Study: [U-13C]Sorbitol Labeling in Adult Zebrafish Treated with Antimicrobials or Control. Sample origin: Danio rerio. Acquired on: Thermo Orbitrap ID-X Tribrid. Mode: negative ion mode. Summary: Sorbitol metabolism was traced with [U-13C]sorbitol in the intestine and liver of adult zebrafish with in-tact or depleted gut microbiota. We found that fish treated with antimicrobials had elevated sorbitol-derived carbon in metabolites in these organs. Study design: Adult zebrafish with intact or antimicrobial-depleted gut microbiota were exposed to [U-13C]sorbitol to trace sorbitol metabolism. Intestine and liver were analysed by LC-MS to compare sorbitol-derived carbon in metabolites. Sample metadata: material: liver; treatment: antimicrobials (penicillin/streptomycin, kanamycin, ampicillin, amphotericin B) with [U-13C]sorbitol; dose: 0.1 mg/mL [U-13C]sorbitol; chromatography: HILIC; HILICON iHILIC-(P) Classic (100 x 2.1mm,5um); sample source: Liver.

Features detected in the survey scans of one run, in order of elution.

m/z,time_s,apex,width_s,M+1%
223.020,745,9.3e3,92,10
246.981,745,6.2e3,63,-
121.031,745,4.8e3,9,-
173.424,745,3.1e3,19,-
124.041,746,3.1e3,8,-
156.991,747,2.5e4,52,-
171.102,747,3.5e3,124,-
141.020,747,2.2e4,29,-
120.039,747,2.1e4,5,-
121.031,747,4.9e3,7,-
165.020,748,2.8e3,4,-
125.900,748,4.0e4,5,-
143.071,748,3.6e3,102,-
116.972,749,3.2e3,34,-
88.041,749,3.0e3,2,-
145.970,749,2.7e3,24,-
101.024,750,1.4e4,70,-
76.970,751,4.3e3,25,-
328.984,751,3.2e3,50,-
111.020,751,3.1e3,16,-
130.087,753,2.2e4,126,-
116.934,753,1.0e4,70,-
141.013,753,6.5e3,4,-
99.007,753,4.0e4,4,-
114.936,753,3.0e4,15,-
118.993,753,1.5e4,25,-
125.900,754,3.3e4,4,-
99.006,754,4.7e4,59,-
135.030,754,1.0e4,10,-
207.014,754,5.0e3,9,-
88.004,755,3.3e3,4,-
95.025,755,3.0e3,76,-
156.998,756,2.6e3,14,-
96.970,756,7.2e4,3,-
101.061,756,5.5e3,95,-
201.026,757,3.7e3,6,-
127.001,757,3.7e3,85,-
116.929,757,3.2e3,8,-
101.061,757,2.9e3,13,-
125.900,758,2.9e4,3,-
120.038,758,2.3e4,10,-
173.423,759,3.0e3,18,-
141.019,759,2.7e4,9,2
143.107,759,4.0e3,130,-
174.961,759,3.4e3,16,-
125.900,760,3.1e4,2,-
174.961,760,2.9e3,17,-
96.970,760,8.0e4,10,-
142.020,760,7.3e4,126,-
565.048,760,8.9e3,10,19
341.026,760,7.2e3,9,10
78.959,761,2.1e4,7,-
88.041,761,3.9e3,3,-
156.001,762,3.6e3,22,-
425.081,762,2.8e3,7,-
98.025,763,2.7e3,4,-
125.900,763,3.3e4,4,-
78.959,763,2.2e4,8,-
141.013,763,5.6e3,3,-
151.043,764,3.7e3,38,-
122.024,764,2.8e3,39,-
99.007,765,4.3e4,2,-
110.025,765,3.1e3,59,-
125.900,766,3.0e4,2,-
120.039,766,1.9e4,4,9
130.060,766,2.7e3,8,-
118.993,767,1.5e4,15,-
109.041,767,3.9e3,53,-
204.972,767,3.9e3,7,-
113.989,767,2.8e3,10,-
116.072,767,1.3e4,71,-
120.038,768,2.4e4,4,7
179.046,768,3.6e3,20,-
88.004,768,2.9e3,5,-
75.009,769,3.3e3,3,-
101.061,770,2.6e3,7,-
125.900,770,3.4e4,6,-
141.020,770,2.5e4,27,-
121.031,770,6.2e3,22,-
87.003,771,3.8e3,5,-
188.939,771,2.6e3,6,-
201.027,771,3.8e3,5,-
125.900,773,3.8e4,4,-
174.960,774,3.6e3,33,-
143.991,774,1.3e4,68,-
181.009,774,7.7e3,82,-
174.961,774,2.8e3,21,-
114.936,776,3.3e4,3,-
82.041,776,5.8e3,113,-
101.981,776,2.9e3,12,-
204.970,777,7.9e3,62,-
121.032,777,3.6e3,4,-
116.035,777,3.1e3,31,-
125.900,778,3.9e4,5,-
120.038,778,2.2e4,8,5
147.946,778,1.4e4,70,-
278.941,778,8.2e3,59,-
111.020,778,4.5e3,45,-
141.012,778,3.8e3,7,-
174.993,778,2.9e3,2,-
92.025,778,2.8e3,4,-
270.944,779,2.9e3,5,-
256.959,779,2.7e3,27,-
68.996,779,4.6e4,4,-
87.009,780,1.0e4,66,-
121.031,780,5.4e3,8,-
227.201,780,2.7e3,23,-
156.946,780,2.2e4,39,-
118.993,780,1.3e4,28,-
129.056,780,7.0e3,79,-
149.944,780,6.0e3,112,-
82.041,781,2.9e3,6,-
125.900,782,3.2e4,4,-
75.009,782,1.3e4,62,-
147.030,782,5.0e3,57,-
94.981,782,6.1e4,22,-
116.973,782,2.9e3,12,-
352.945,783,3.0e3,31,-
162.982,783,5.2e4,27,-
141.020,783,1.8e4,20,-
196.938,783,1.3e4,58,-
286.973,783,4.7e3,26,-
173.424,783,3.0e3,11,-
78.959,784,1.2e4,4,-
124.040,784,4.9e3,68,-
270.942,784,4.5e3,30,-
402.995,784,3.5e3,9,-
300.923,785,3.1e3,29,-
125.900,785,4.0e4,4,-
116.972,785,4.1e3,23,-
114.936,786,3.5e4,19,-
127.002,786,3.0e3,4,-
103.956,787,2.9e3,16,-
103.040,788,2.8e4,70,-
88.041,788,4.2e3,10,-
68.996,789,5.0e4,20,-
293.176,789,1.3e4,97,-
112.988,789,9.2e3,25,-
125.900,789,3.4e4,4,2
121.039,789,3.5e3,67,-
259.022,790,7.8e3,8,-
127.015,791,6.9e3,103,-
181.010,791,3.2e3,7,-
125.900,791,3.7e4,4,-
142.996,791,5.2e3,65,-
109.041,792,2.8e3,5,-
121.031,793,4.8e3,4,-
115.041,793,2.8e3,7,-
233.154,793,2.7e3,12,-
116.036,793,2.9e3,5,-
220.944,794,2.8e3,7,-
117.019,795,1.1e4,24,-
162.940,795,4.2e3,5,-
262.955,795,3.2e3,8,-
124.041,795,2.8e3,5,-
120.038,796,1.7e4,5,8
236.918,796,3.2e3,6,-
248.975,797,3.0e3,8,-
160.949,797,2.7e3,6,-
125.900,798,3.5e4,6,-
278.929,798,3.6e3,9,-
158.994,799,1.4e4,4,-
174.992,799,6.2e3,72,-
243.012,799,3.1e3,11,-
114.980,799,6.3e3,9,-
96.961,799,4.5e3,6,-
314.982,799,2.6e3,5,-
212.914,800,8.7e3,3,-
527.971,800,4.5e3,5,-
294.905,800,3.0e3,5,-
174.993,800,2.9e3,5,-
112.988,800,5.6e3,16,-
116.072,800,4.5e3,15,-
112.988,800,3.4e3,7,-
252.493,801,6.7e3,5,-
156.982,801,5.9e3,5,-
587.980,801,4.4e3,6,-
426.023,802,4.4e4,7,9
543.945,802,3.6e4,5,13
156.987,802,2.1e4,4,-
263.475,802,9.6e3,5,24
252.490,802,1.0e4,5,-
293.486,802,6.7e3,5,39
263.478,802,5.9e3,5,39
114.937,803,7.7e3,9,-
581.901,803,5.2e3,7,-
256.968,804,3.4e3,5,-
129.019,804,3.0e3,11,-
212.919,804,1.2e4,4,-
73.030,804,9.2e3,7,-
174.940,804,6.8e3,6,-
294.903,804,5.3e3,12,-
75.009,804,5.1e3,5,-
98.025,804,5.0e3,3,-
174.971,804,4.3e3,2,-
314.980,804,4.2e3,7,-
174.991,804,3.9e3,6,-
174.984,804,3.3e3,3,-
132.947,804,2.9e3,7,-
89.026,804,2.8e3,4,-
